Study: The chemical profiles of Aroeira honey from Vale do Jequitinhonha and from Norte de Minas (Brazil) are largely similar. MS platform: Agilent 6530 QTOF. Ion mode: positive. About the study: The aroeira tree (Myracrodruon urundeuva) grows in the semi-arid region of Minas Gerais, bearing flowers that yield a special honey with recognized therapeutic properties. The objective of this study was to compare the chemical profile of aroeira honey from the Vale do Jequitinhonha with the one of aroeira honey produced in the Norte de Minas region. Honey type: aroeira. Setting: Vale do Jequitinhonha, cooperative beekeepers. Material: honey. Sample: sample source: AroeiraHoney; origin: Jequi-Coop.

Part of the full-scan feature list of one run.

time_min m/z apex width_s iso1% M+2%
9.20 315.155 1.6e3 14 - -
9.20 393.123 1.6e3 3 - -
9.20 223.063 1.3e3 5 - -
9.20 357.147 1.3e3 3 - -
9.20 248.096 1.3e3 6 - -
9.20 206.117 1.3e3 4 - -
9.20 119.086 1.2e3 9 - -
9.20 469.136 1.2e3 3 - -
9.20 509.171 1.2e3 3 - -
9.21 373.183 2.8e3 6 - -
9.21 253.052 2.0e3 5 - -
9.21 439.231 1.4e3 4 - -
9.21 253.127 1.0e3 5 - -
9.21 441.297 9.6e2 13 - -
9.22 111.012 1.5e3 5 - -
9.22 308.132 1.2e3 3 - -
9.22 240.117 1.0e3 5 - -
9.22 193.931 1.0e3 6 - -
9.23 289.073 1.2e3 3 - -
9.23 264.126 1.2e3 11 - -
9.24 318.108 1.4e3 3 - -
9.24 126.967 1.1e3 13 - -
9.24 161.059 1.1e3 9 - -
9.25 147.055 4.1e3 5 - -
9.25 371.167 1.8e3 4 - -
9.25 116.931 1.5e3 22 - -
9.25 179.069 1.2e3 12 - -
9.25 158.060 1.0e3 7 - -
9.25 162.113 9.8e2 10 - -
9.25 359.160 3.9e3 5 23 -
9.25 258.112 3.5e3 3 - -
9.25 167.107 1.9e3 7 - -
9.25 348.129 1.1e3 8 - -
9.25 382.150 1.0e3 12 - -
9.26 139.075 1.4e3 21 - -
9.26 265.026 1.2e3 7 - -
9.26 134.942 9.8e2 24 - -
9.26 336.106 9.8e2 5 - -
9.26 139.112 9.7e2 3 - -
9.27 121.100 1.8e3 5 - -
9.27 441.803 1.6e3 12 45 -
9.27 297.243 1.6e3 3 - -
9.27 243.942 1.1e3 36 - -
9.27 228.102 1.1e3 11 - -
9.27 345.145 1.1e3 5 - -
9.28 463.171 2.4e3 23 - -
9.28 411.162 2.3e3 5 - -
9.28 149.055 1.6e3 4 - -
9.28 193.141 1.4e3 4 - -
9.28 261.130 1.4e3 5 - -
9.28 413.133 1.0e3 5 - -
9.29 285.124 3.1e3 4 - -
9.29 319.172 2.3e3 5 - -
9.29 255.107 1.1e3 6 - -
9.29 152.979 1.0e3 4 - -
9.29 331.130 9.8e2 8 - -
9.30 271.086 3.0e3 5 - -
9.30 169.077 1.8e3 6 - -
9.30 105.034 1.0e3 9 - -
9.30 289.163 3.0e3 6 - -
9.30 215.082 2.9e3 5 - -
9.30 347.085 1.8e3 20 - -
9.30 441.799 1.7e3 4 43 -
9.30 109.070 1.4e3 3 - -
9.30 178.086 1.3e3 6 - -
9.30 349.183 1.2e3 5 - -
9.30 261.047 1.1e3 6 - -
9.31 357.143 1.4e3 6 - -
9.31 337.090 1.4e3 8 - -
9.31 287.142 9.9e2 12 - -
9.32 132.081 1.3e3 6 - -
9.32 140.958 1.3e3 4 - -
9.33 264.123 1.6e3 8 - -
9.34 351.104 2.0e3 6 - -
9.34 285.122 1.8e3 6 - -
9.34 149.059 1.6e3 3 - -
9.34 141.037 1.3e3 15 - -
9.34 367.065 9.7e2 3 - -
9.35 347.123 2.7e3 18 - -
9.35 313.121 1.1e3 33 - -
9.35 122.968 1.0e3 14 - -
9.36 329.174 1.6e3 11 - -
9.36 399.125 1.6e3 14 - -
9.36 201.121 1.6e3 10 - -
9.36 289.124 1.5e3 15 - -
9.36 153.136 9.6e2 11 - -
9.36 216.128 1.5e3 8 - -
9.36 204.011 1.4e3 5 - -
9.36 393.300 1.4e3 7 - -
9.36 315.152 1.3e3 7 - -
9.37 265.003 3.4e3 4 17 -
9.37 191.003 2.9e3 5 - -
9.37 249.025 2.8e3 5 - -
9.37 286.202 2.7e3 5 - -
9.37 251.016 2.0e3 5 - -
9.37 297.239 1.6e3 7 - -
9.37 244.045 1.6e3 5 - -
9.37 147.983 1.6e3 5 - -
9.37 105.040 1.5e3 5 - -
9.37 351.135 1.3e3 4 36 -
9.37 109.065 1.3e3 12 - -
9.37 385.050 1.3e3 3 - -
9.37 275.141 1.3e3 6 - -
9.37 421.020 1.2e3 3 - -
9.37 275.997 1.2e3 5 - -
9.37 483.149 1.0e3 4 - -
9.37 177.993 1.0e3 4 - -
9.37 300.995 1.0e3 5 - -
9.37 265.100 9.9e2 5 - -
9.38 107.049 3.4e3 5 - -
9.38 153.028 2.7e3 4 - -
9.38 399.043 2.7e3 4 - -
9.38 379.102 2.3e3 4 - -
9.38 175.004 1.2e3 6 - -
9.38 123.045 1.2e3 8 - -
9.38 395.074 1.1e3 3 - -
9.38 124.036 1.1e3 10 - -
9.38 260.023 1.1e3 5 - -
9.39 425.158 3.9e3 4 26 31
9.39 365.104 1.6e3 9 - -
9.39 372.155 1.2e3 5 - -
9.39 161.062 1.1e3 7 - -
9.39 175.008 1.1e3 3 - -
9.39 349.183 9.9e2 11 - -
9.40 123.082 1.8e3 5 - -
9.40 151.076 1.7e3 4 - -
9.40 136.113 1.1e3 10 - -
9.41 207.139 1.4e3 5 - -
9.41 367.069 9.8e2 2 - -
9.41 373.182 3.0e3 5 - -
9.41 371.229 2.5e3 4 - -
9.41 388.255 1.6e3 6 - -
9.41 450.235 1.3e3 5 - -
9.41 343.133 1.3e3 4 - -
9.41 201.125 1.0e3 8 - -
9.42 167.105 1.0e3 3 - -
9.42 207.032 9.8e2 15 - -
9.43 303.135 3.7e3 17 23 -
9.43 183.091 1.9e3 5 - -
9.43 167.034 1.4e3 5 - -
9.43 174.056 1.1e3 5 - -
9.44 241.944 2.5e3 97 - -
9.44 285.119 1.3e3 5 - -
9.45 339.082 1.5e3 5 - -
9.45 109.074 1.1e3 3 - -
9.45 270.086 1.0e3 4 - -
9.46 335.160 1.6e3 5 - -
9.46 385.082 1.1e3 4 - -
9.46 242.115 9.6e2 5 - -
9.47 335.156 1.7e3 10 - -
9.47 197.011 1.3e3 5 - -
9.47 335.101 1.3e3 7 - -
9.47 124.039 1.2e3 14 - -
9.47 261.129 1.1e3 3 - -
9.47 329.112 1.1e3 16 - -
9.47 245.134 1.0e3 13 - -
9.47 127.074 1.4e3 16 - -
9.48 269.129 3.6e3 4 27 -
9.48 137.964 1.2e3 27 - -
9.48 166.087 1.2e3 4 - -
9.48 485.165 1.0e3 4 - -
9.49 305.151 1.8e3 11 - -
9.49 253.135 1.5e3 6 - -
9.49 207.138 1.3e3 2 - -
9.49 209.115 1.1e3 5 - -
9.50 120.081 2.7e3 5 - -
9.50 407.188 2.0e3 5 - -
9.50 148.039 1.4e3 14 - -
9.50 141.958 1.2e3 31 - -
9.50 105.034 1.2e3 18 - -
9.50 158.060 1.1e3 7 - -
9.50 267.063 1.1e3 2 - -
9.50 179.072 9.6e2 9 - -
9.51 425.159 1.5e3 3 - -
9.52 373.155 2.2e3 4 29 -
9.52 267.120 2.1e3 5 - -
9.52 309.126 1.4e3 6 - -
9.52 161.060 1.3e3 10 - -
9.52 122.052 9.6e2 4 - -
9.52 233.133 1.1e3 9 - -
9.52 382.144 1.1e3 9 - -
9.53 188.071 3.5e3 4 - -
9.53 100.957 2.2e3 20 - -
9.53 114.092 1.6e3 10 - -
9.53 352.112 1.6e3 7 - -
9.53 245.132 1.4e3 7 - -
9.53 297.238 1.3e3 3 - -
9.53 279.157 1.3e3 6 - -
9.53 111.044 1.1e3 34 - -
9.54 337.089 2.6e3 6 - -
9.54 476.183 1.3e3 4 - -
9.54 128.073 1.1e3 5 - -
9.54 160.075 1.1e3 4 - -
9.55 307.078 1.3e3 7 - -
9.56 267.065 1.4e3 10 - -
9.56 321.094 1.4e3 5 - -
9.56 261.127 1.3e3 6 - -
9.57 273.186 1.2e3 8 - -
9.57 120.046 2.1e3 6 - -
9.57 243.114 1.4e3 5 - -
9.57 162.056 1.3e3 6 - -
9.57 313.117 1.1e3 4 - -
9.57 421.167 1.0e3 6 - -
9.59 265.134 3.7e3 4 - -
9.59 116.050 1.5e3 5 - -
9.59 311.124 1.1e3 6 - -
9.59 289.127 1.1e3 3 - -
9.60 110.070 1.4e3 4 - -
9.60 353.113 1.1e3 5 - -
9.60 229.100 9.7e2 7 - -
9.61 427.185 2.7e3 7 - -
9.61 394.141 2.1e3 4 - -
9.61 116.931 1.5e3 8 - -
9.61 261.132 1.4e3 3 - -
9.61 159.090 1.4e3 7 - -
9.61 273.125 1.3e3 3 - -
9.61 216.979 1.2e3 12 - -
9.61 143.074 1.2e3 5 - -
9.61 363.117 1.1e3 3 - -
9.61 382.150 1.0e3 10 - -
9.62 260.092 2.3e3 4 - -
9.62 133.927 1.8e3 30 - -
9.62 304.140 1.2e3 5 - -
9.62 158.153 1.1e3 7 - -
9.62 249.110 1.0e3 6 - -
9.62 243.942 1.0e3 9 - -
9.63 173.108 3.5e3 4 - -
9.63 123.081 2.4e3 11 - -
9.63 360.135 1.8e3 3 - -
9.63 118.065 1.8e3 6 - -
9.63 230.012 1.2e3 3 - -
9.63 258.111 1.0e3 4 - -
9.63 367.066 1.0e3 3 - -
9.63 128.051 1.0e3 5 - -
9.64 232.133 3.6e3 196 - -
9.64 319.173 2.4e3 4 - -
9.64 285.121 1.6e3 20 - -
9.64 161.066 1.3e3 8 - -
9.64 305.154 1.1e3 5 - -
9.65 121.029 2.6e3 26 - -
9.65 265.023 1.5e3 18 - -
9.65 199.122 1.2e3 4 - -
9.65 110.072 1.1e3 6 - -
9.65 152.981 1.1e3 5 - -
9.66 289.163 4.3e3 10 26 -
9.66 315.157 1.7e3 28 - -
9.66 158.096 1.5e3 8 - -
9.66 276.181 1.2e3 5 - -
9.66 209.081 1.1e3 8 - -
9.67 120.081 3.0e3 5 - -
9.67 105.070 1.3e3 20 - -
9.67 349.137 1.1e3 5 - -
9.67 425.191 1.1e3 3 - -
9.67 102.947 9.9e2 7 - -
9.68 239.087 1.0e3 4 - -
9.68 334.222 3.8e3 4 21 -
9.68 267.114 3.0e3 7 - -
9.68 149.055 1.9e3 3 - -
9.68 166.087 1.8e3 4 - -
9.68 399.127 1.3e3 14 - -
9.68 138.964 1.1e3 7 - -
9.69 181.076 3.3e3 5 - -
9.69 331.124 2.2e3 6 - -
9.69 367.131 2.0e3 6 - -
9.69 126.091 1.0e3 6 - -
9.70 195.065 2.9e3 5 - -
9.70 439.186 1.3e3 6 - -
9.70 271.109 1.0e3 4 - -
9.71 263.119 3.1e3 4 - -
9.71 164.071 1.7e3 3 - -
9.71 170.995 1.4e3 25 - -
9.71 158.060 1.3e3 4 - -
9.72 175.086 1.3e3 4 - -
9.72 176.073 1.3e3 3 - -
9.72 315.106 1.1e3 5 - -
9.73 149.061 1.8e3 3 - -
9.73 141.959 1.4e3 6 - -
9.74 352.109 3.2e3 10 - -
9.74 362.241 3.0e3 4 36 -
9.74 265.098 9.9e2 12 - -
9.74 340.260 4.2e3 4 23 -
9.74 123.045 2.1e3 5 - -
9.74 345.151 1.5e3 7 - -
9.74 261.129 1.4e3 8 - -
9.74 287.140 1.3e3 3 - -
9.75 271.086 1.9e3 4 - -
9.75 160.076 1.3e3 9 - -
9.75 363.198 1.0e3 6 - -
9.76 267.063 1.5e3 8 - -
9.77 297.238 1.6e3 5 - -
9.77 371.123 1.2e3 6 - -
9.77 161.061 1.1e3 7 - -
9.78 171.055 2.0e3 4 - -
9.78 533.220 1.5e3 5 - -
9.78 349.136 1.2e3 4 - -
9.78 151.112 9.9e2 5 - -
9.79 253.104 3.1e3 4 - -
9.79 261.125 1.4e3 9 - -
9.79 349.140 1.2e3 8 - -
9.79 109.066 1.1e3 6 - -
9.79 212.118 1.0e3 5 - -
9.80 432.281 2.3e3 4 - -
9.80 195.094 1.5e3 5 - -
9.80 433.145 1.2e3 3 - -
9.80 267.119 1.2e3 5 - -
9.80 293.105 1.1e3 5 - -
9.80 128.107 1.1e3 20 - -
9.80 123.117 1.0e3 6 - -
9.81 123.098 2.4e3 42 - -
9.81 113.964 2.4e3 41 - -
9.81 415.254 2.2e3 4 22 -
9.81 311.112 1.9e3 7 - -
9.81 194.117 1.3e3 3 - -
9.81 271.206 1.0e3 3 - -
9.81 211.089 1.0e3 14 - -
9.82 195.091 2.9e3 3 - -
9.82 367.076 2.6e3 5 - -
9.82 349.099 2.0e3 34 23 -
9.82 127.039 1.3e3 24 - -
9.83 309.161 3.6e3 4 29 -
9.83 381.141 2.8e3 6 - -
9.83 229.098 1.7e3 5 - -
9.83 225.106 1.6e3 5 - -
9.83 273.092 1.1e3 7 - -
9.83 204.888 1.1e3 8 - -
9.83 312.121 1.1e3 3 - -
9.84 213.103 1.5e3 6 - -
9.84 167.063 1.1e3 8 - -
9.84 153.138 1.1e3 14 - -
9.84 446.796 9.7e2 16 - -
9.85 337.088 1.2e3 4 - -
9.87 273.123 3.4e3 5 - -
9.87 297.237 1.7e3 4 - -
9.87 439.185 1.4e3 5 - -
9.87 131.068 1.2e3 12 - -
9.87 145.181 1.1e3 5 - -
9.87 353.302 1.0e3 8 - -
9.87 329.112 1.0e3 7 - -
9.88 451.216 2.0e3 4 - -
9.88 136.112 1.4e3 11 - -
9.88 239.084 1.2e3 28 - -
9.88 207.033 1.1e3 7 - -
9.89 128.071 1.9e3 4 - -
9.89 361.115 1.7e3 4 - -
9.89 227.117 1.3e3 4 - -
9.89 132.103 1.2e3 3 - -
9.89 293.129 1.1e3 2 - -
9.89 175.084 1.1e3 9 - -
9.89 123.115 9.9e2 3 - -
9.90 513.159 2.9e3 4 39 -
9.90 289.123 1.1e3 18 - -
9.90 250.144 1.6e3 5 - -
9.91 204.139 2.2e3 4 - -
9.91 382.147 1.2e3 29 - -
9.92 149.060 1.9e3 15 - -
9.92 315.155 1.8e3 7 - -
9.92 167.068 1.2e3 3 - -
9.92 145.101 1.2e3 6 - -
9.92 125.060 1.1e3 9 - -
9.92 533.222 9.9e2 4 - -
9.92 153.090 9.8e2 10 - -
9.93 500.145 1.9e3 4 - -
9.93 333.152 1.9e3 5 - -
9.93 307.116 1.7e3 4 - -
9.93 172.039 1.6e3 5 - -
9.93 262.106 1.4e3 7 - -
9.93 233.139 1.1e3 8 - -
9.94 131.085 3.8e3 4 - -
9.94 210.118 2.2e3 4 - -
9.94 153.056 1.7e3 5 - -
9.94 105.070 1.7e3 5 - -
9.94 183.101 1.6e3 5 - -
9.94 163.113 1.5e3 5 - -
9.94 144.102 1.2e3 12 - -
9.94 251.091 1.0e3 6 - -
9.95 135.044 3.9e3 5 14 -
9.95 149.097 3.8e3 6 - -
9.95 191.107 2.4e3 5 - -
9.95 121.099 2.0e3 14 - -
9.95 126.967 1.2e3 28 - -
9.95 176.069 9.9e2 8 - -
9.95 112.998 9.7e2 6 - -
9.95 337.091 4.1e3 5 - -
9.95 304.176 3.2e3 4 - -
9.95 142.123 2.0e3 8 - -
9.95 518.164 1.6e3 5 - -
9.95 352.213 1.5e3 3 - -
9.95 265.094 1.4e3 4 - -
9.96 337.089 4.0e3 5 - -
9.96 267.115 1.7e3 5 - -
9.96 338.157 1.0e3 6 - -
9.97 269.128 1.6e3 4 - -
9.97 210.112 1.4e3 3 - -
9.97 125.096 1.4e3 9 - -
9.98 288.126 1.0e3 5 - -
9.98 304.079 1.0e3 4 - -
9.99 325.129 2.0e3 4 - -
9.99 308.113 1.9e3 29 - -
9.99 136.076 1.0e3 11 - -
10.00 158.060 3.8e3 4 - -
